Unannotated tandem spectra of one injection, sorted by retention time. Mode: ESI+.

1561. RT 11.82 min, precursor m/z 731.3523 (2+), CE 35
1436.0951:262 974.7271:999 714.0720:388 292.8304:147

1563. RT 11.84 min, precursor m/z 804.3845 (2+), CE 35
549.6505:999

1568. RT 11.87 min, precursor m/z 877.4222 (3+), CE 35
674.1170:999

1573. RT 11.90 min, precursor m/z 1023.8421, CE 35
668.6953:999

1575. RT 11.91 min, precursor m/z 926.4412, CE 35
811.9167:999

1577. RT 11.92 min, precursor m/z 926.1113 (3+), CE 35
792.9069:999

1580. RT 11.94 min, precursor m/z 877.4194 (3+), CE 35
1983.0992:999 786.2251:576

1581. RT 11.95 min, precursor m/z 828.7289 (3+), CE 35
501.7487:999

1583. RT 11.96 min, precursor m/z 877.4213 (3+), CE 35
877.6600:999

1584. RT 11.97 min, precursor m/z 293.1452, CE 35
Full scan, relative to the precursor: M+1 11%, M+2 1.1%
277.3060:18 276.1773:196 275.1145:387 258.1744:88 253.1797:36 250.1365:52 249.1789:22 248.1031:48 235.0634:51 221.8376:23 203.9292:39 203.0729:26 171.0266:12 148.0685:588 146.9867:999 131.1551:30 130.0330:126 127.1567:19

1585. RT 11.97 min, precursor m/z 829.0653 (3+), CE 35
810.3958:234 731.1749:999

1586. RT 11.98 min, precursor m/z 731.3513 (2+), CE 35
1223.7362:999 1004.2712:489 522.8148:159 481.7612:299 461.2499:309

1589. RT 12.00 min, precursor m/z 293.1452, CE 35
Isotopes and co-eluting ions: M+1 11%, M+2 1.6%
277.2278:40 276.2430:80 275.2784:91 258.1579:11 250.1227:107 247.3130:13 238.8874:65 230.0574:21 218.1553:37 215.8775:10 204.1186:30 203.1039:40 202.0985:21 190.0904:11 184.1360:17 148.0437:823 146.9817:999 131.0453:28 130.0772:169

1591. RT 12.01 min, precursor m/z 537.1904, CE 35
458.2697:999 439.3289:488 375.1533:371 291.9173:417

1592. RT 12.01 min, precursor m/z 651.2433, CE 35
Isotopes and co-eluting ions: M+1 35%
573.2142:223 552.9933:999 505.3405:429

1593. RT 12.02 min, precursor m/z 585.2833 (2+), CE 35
488.2746:793 439.9075:999 307.6017:332

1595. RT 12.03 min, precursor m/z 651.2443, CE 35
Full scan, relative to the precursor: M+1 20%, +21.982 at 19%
634.5713:552 505.2668:547 343.4739:999

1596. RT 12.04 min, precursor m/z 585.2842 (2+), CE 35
566.7953:961 407.3052:999 219.0994:439

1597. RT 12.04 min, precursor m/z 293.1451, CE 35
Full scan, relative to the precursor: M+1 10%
277.0206:32 276.0720:148 265.9922:26 258.2556:52 249.9736:63 247.2194:10 239.8250:22 228.2646:26 219.8325:12 204.1186:10 149.0109:30 148.0092:839 147.0561:999 143.1671:14 132.0880:72 130.1265:81 100.9010:40

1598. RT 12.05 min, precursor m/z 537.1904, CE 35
491.1685:822 477.3091:292 439.3077:237 404.1525:643 375.0668:999 373.1861:552 298.3174:421

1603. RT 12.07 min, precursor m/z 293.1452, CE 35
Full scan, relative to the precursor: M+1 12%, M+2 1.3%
275.1259:24 146.9851:999 129.9453:69

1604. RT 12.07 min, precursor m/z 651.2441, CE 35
633.3130:379 553.5511:413 505.5135:220 504.1636:999 304.9875:154

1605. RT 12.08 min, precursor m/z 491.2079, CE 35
473.2750:496 420.4354:85 411.1566:30 391.2173:21 379.3109:41 362.1862:77 361.0378:114 352.4348:40 345.3013:124 342.8929:68 327.1447:27 311.0453:71 286.0095:138 261.0789:162 148.9973:263 147.9906:670 147.0205:999

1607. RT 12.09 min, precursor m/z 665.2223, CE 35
590.4165:474 364.6723:999 321.1540:554

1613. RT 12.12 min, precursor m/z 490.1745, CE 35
362.2136:11 346.0474:56 345.0640:56 344.3873:27 183.0084:108 148.9569:42 148.0041:999 147.1831:224

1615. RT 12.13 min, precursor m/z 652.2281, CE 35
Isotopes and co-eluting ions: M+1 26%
634.0831:20 560.0024:33 537.4434:44 504.8185:156 487.2184:173 486.4514:351 475.1132:19 472.2365:226 470.1025:22 468.5723:22 467.9229:27 454.2425:22 450.6927:61 440.7200:23 407.3911:13 403.3520:25 351.1331:26 342.9754:103 339.2826:17 338.1810:13 324.8914:999 324.1921:160 322.1151:12 320.7684:45 307.2972:99 288.9671:541 288.3265:199 276.9983:48 270.9806:155 265.0493:31 259.1688:70 253.0364:25 251.9254:15 235.1103:52 207.1477:28

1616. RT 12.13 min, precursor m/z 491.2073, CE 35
482.9537:116 481.8145:58 474.4918:41 472.4504:50 454.5187:33 419.1462:12 380.1256:51 379.2696:137 377.9598:47 372.2659:22 371.2230:26 362.2362:175 361.1432:219 360.0793:105 345.2669:20 344.3696:43 315.1773:11 311.1760:11 308.2305:28 297.2136:28 296.3353:94 294.8824:13 268.3353:33 264.1173:11 185.0286:28 184.1283:18 149.0537:309 147.9997:999 147.0318:377

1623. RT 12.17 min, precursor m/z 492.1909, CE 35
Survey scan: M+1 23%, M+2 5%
344.9838:41 344.3021:11 183.0817:83 150.0919:10 149.0284:12 147.9637:999

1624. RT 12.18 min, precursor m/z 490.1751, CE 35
379.1840:72 378.0553:471 361.1898:97 360.1095:384 265.0423:10 264.0576:35 184.1384:21 147.9835:999

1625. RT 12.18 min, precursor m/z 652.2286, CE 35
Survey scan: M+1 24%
634.2938:35 592.1519:23 554.1117:29 547.2989:12 536.7245:23 531.1107:27 519.1895:36 505.1561:92 504.5121:154 490.2841:22 486.7411:625 476.2028:13 471.9944:216 471.2065:44 467.9103:14 451.3388:51 420.7834:20 414.9269:29 349.1822:24 343.3481:61 342.7280:89 338.8860:46 335.0380:16 324.9644:999 324.3485:135 320.9750:18 309.8394:20 307.0167:126 305.8447:13 289.1507:413 271.0279:69 258.9639:58 253.1103:101 247.0199:49 235.0231:18 193.0098:15

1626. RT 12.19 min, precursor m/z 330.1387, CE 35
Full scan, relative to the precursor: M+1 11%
313.1820:12 312.2750:165 301.2821:13 294.1693:66 284.1342:25 262.1997:19 254.1134:14 239.1680:157 210.1128:63 207.9436:17 183.0149:19 147.9297:999 133.9996:11 129.9125:100 120.0986:12 102.0963:21

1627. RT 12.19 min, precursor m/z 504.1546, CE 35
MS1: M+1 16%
486.1760:10 485.3808:11 456.4145:10 357.0374:46 322.1258:12 321.1490:20 312.1317:12 147.9264:999

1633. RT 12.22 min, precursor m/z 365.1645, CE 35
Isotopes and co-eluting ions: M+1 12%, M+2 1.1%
347.2493:117 329.1763:18 320.2299:11 317.3566:13 306.1721:16 305.2115:94 288.3105:19 275.1463:74 274.1708:412 232.1566:12 228.0591:12 203.2112:13 182.9427:999 165.0569:118 147.0582:110 129.1178:10

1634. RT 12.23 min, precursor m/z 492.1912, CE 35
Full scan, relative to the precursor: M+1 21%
344.9267:35 296.3232:12 182.9564:101 149.0960:31 147.9874:999

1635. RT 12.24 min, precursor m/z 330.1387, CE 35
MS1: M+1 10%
312.2130:343 295.0169:34 294.3276:56 284.1519:19 254.0356:58 251.7558:24 239.1187:278 238.2927:258 227.0161:10 222.9093:10 210.1815:10 195.1507:19 183.0876:42 148.0787:999 136.1454:13 129.9737:62 109.9608:13

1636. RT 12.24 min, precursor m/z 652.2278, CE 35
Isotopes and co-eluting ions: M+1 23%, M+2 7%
513.8105:36 505.1296:61 503.7590:20 490.4630:93 489.8574:213 486.8293:332 472.0490:87 469.6979:88 468.6914:17 454.0013:21 450.4927:11 385.0900:28 343.0074:92 342.0859:50 338.3754:10 324.9963:999 324.3864:87 320.9888:87 307.1791:103 289.0762:363 271.0630:116 259.1506:99 253.0326:28 241.1828:34 229.1249:93 199.0801:11

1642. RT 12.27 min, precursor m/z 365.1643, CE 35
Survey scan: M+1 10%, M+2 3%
347.0666:49 305.2808:45 283.8592:29 283.1237:33 275.0643:24 274.2025:229 202.9970:34 182.9662:999 164.9852:127 147.0377:101 129.0423:13 111.0206:13

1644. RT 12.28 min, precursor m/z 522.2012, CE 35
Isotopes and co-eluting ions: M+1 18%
505.0827:39 504.4318:41 486.9794:73 486.2368:16 478.2850:20 424.3220:37 420.8595:12 389.2628:18 384.3218:19 374.9458:38 359.3079:22 343.4034:20 342.7936:116 341.8845:40 340.1332:357 339.3320:76 330.0280:77 324.9717:279 306.9897:20 297.7015:23 288.7495:65 259.0567:19 183.0633:610 176.9217:10 172.8371:10 164.9757:77 162.9291:38 148.0539:999

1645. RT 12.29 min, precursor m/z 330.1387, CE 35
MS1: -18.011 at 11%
294.8452:111 293.2125:10 288.2649:22 287.1556:18 283.8105:104 281.2086:28 263.9508:13 262.0407:50 259.3029:18 257.9639:14 256.2024:14 254.9424:12 240.2478:33 239.1249:493 231.2692:52 227.1905:16 223.1700:87 210.1322:93 200.0602:38 194.9881:26 175.1966:19 168.0913:21 165.0948:69 157.1793:19 148.0285:999 145.0391:15 135.9733:44 130.0330:106 120.1633:32

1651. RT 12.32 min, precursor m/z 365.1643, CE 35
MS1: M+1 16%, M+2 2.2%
347.3979:37 305.1422:12 275.1651:10 274.0755:83 245.1894:12 203.1735:23 194.0901:10 183.0100:999 165.0445:98 147.0359:101 129.0785:30

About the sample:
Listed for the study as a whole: Petroselinum crispum, blank sample
Acquired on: LTQ-FT (Thermo Fisher Scientific)
Sample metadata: cultivar: Paramount; treatment: cultivation shelf grown, 34S labeled; tissue: root; organism: Petroselinum crispum
Project: LC-MS analysis of parsley
